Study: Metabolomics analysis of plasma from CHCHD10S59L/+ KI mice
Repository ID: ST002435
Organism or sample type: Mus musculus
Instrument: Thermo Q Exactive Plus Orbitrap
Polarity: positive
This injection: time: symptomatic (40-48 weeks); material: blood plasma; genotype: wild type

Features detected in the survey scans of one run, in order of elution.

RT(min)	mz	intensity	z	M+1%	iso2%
2.43	115.054	3.5e5	-	-	-
2.43	256.074	2.8e5	-	-	-
2.43	232.119	2.6e5	-	-	-
2.43	233.983	3.6e5	-	-	-
2.43	275.994	3.6e5	-	-	-
2.43	223.995	3.1e5	-	-	-
2.43	160.061	2.9e5	-	-	-
2.44	403.206	5.0e5	1	27	-
2.44	139.051	2.7e5	-	-	-
2.45	258.182	1.4e6	-	-	-
2.46	199.101	4.2e5	-	-	-
2.46	83.061	1.3e6	-	-	-
2.46	223.145	5.1e5	-	-	-
2.47	449.150	8.0e5	-	-	-
2.48	97.029	1.2e6	1	7	-
2.48	163.061	8.6e5	-	-	-
2.48	410.053	5.9e5	-	-	-
2.48	383.146	3.9e5	1	26	-
2.48	127.039	8.9e5	-	-	-
2.49	325.114	3.4e5	-	-	-
2.49	69.034	3.2e5	-	-	-
2.50	126.022	1.1e6	-	-	-
2.50	360.151	8.0e5	-	-	-
2.50	168.033	6.7e5	-	-	-
2.50	294.004	6.2e5	-	-	-
2.50	365.107	5.2e5	-	-	-
2.50	192.033	3.0e5	-	-	-
2.50	109.029	4.1e5	-	-	-
2.50	154.050	3.1e5	-	-	-
2.51	271.166	5.8e5	-	-	-
2.51	429.125	2.7e5	-	-	-
2.51	221.056	2.7e5	-	-	-
2.52	395.401	3.5e5	1	32	-
2.52	143.118	3.3e5	-	-	-
2.53	187.145	6.4e5	-	-	-
2.53	142.050	3.3e5	-	-	-
2.53	279.084	5.7e5	1	12	-
2.53	220.082	3.6e5	-	-	-
2.54	361.196	4.9e5	-	-	-
2.54	212.140	4.7e5	-	-	-
2.54	210.149	2.9e5	-	-	-
2.54	242.187	2.8e5	-	-	-
2.54	186.124	2.8e5	-	-	-
2.54	230.151	1.1e6	1	11	-
2.54	213.124	3.2e5	-	-	-
2.54	395.256	2.9e5	1	34	-
2.55	217.083	8.3e5	1	10	-
2.55	130.050	3.8e5	-	-	-
2.55	98.061	2.4e5	-	-	-
2.55	181.053	6.4e5	-	-	-
2.55	144.983	3.6e5	-	-	-
2.55	200.056	3.2e5	-	-	-
2.56	238.094	1.8e6	1	10	-
2.56	224.079	6.8e5	1	13	-
2.56	145.069	2.7e5	-	-	-
2.56	106.087	1.8e6	-	-	-
2.56	228.124	5.4e5	-	-	-
2.56	186.149	3.7e5	-	-	-
2.56	312.131	3.3e5	-	-	-
2.56	291.098	2.5e5	-	-	-
2.56	163.043	2.5e5	-	-	-
2.57	136.062	1.7e6	1	9	-
2.57	428.220	8.8e5	-	-	-
2.57	271.093	6.3e5	1	14	-
2.57	172.206	6.0e5	-	-	-
2.57	257.187	3.0e5	-	-	-
2.57	626.525	2.9e5	-	-	-
2.57	317.115	2.9e5	-	-	-
2.57	256.074	2.5e5	-	-	-
2.59	241.083	1.4e6	1	13	-
2.59	212.165	6.4e5	1	16	-
2.59	228.135	2.8e5	-	-	-
2.59	405.222	4.8e5	-	-	-
2.59	253.264	3.5e5	-	-	-
2.60	185.093	2.4e5	-	-	-
2.61	156.102	9.0e5	-	-	-
2.62	112.051	9.9e5	-	-	-
2.62	462.269	1.2e6	-	-	-
2.62	163.087	1.0e6	-	-	-
2.62	625.521	6.0e5	-	-	-
2.63	216.124	1.9e6	1	12	-
2.63	516.300	1.9e6	1	30	-
2.63	498.290	1.8e6	-	-	-
2.63	629.546	7.4e5	-	-	-
2.64	414.338	1.6e6	1	36	-
2.64	463.272	3.6e5	-	-	-
2.64	139.076	3.3e5	-	-	-
2.64	335.197	4.2e5	1	21	-
2.65	480.279	1.5e6	-	-	-
2.65	344.229	1.3e6	-	-	-
2.65	327.202	5.6e5	1	18	-
2.66	146.060	4.0e5	-	-	-
2.67	314.197	2.6e5	1	20	-
2.67	138.055	4.8e5	-	-	-
2.67	152.057	2.6e5	-	-	-
2.68	204.087	7.7e5	1	10	-
2.68	186.077	3.1e5	-	-	-
2.69	391.341	6.2e5	-	-	-
2.69	528.345	3.9e5	-	-	-
2.69	370.369	1.8e6	-	-	-
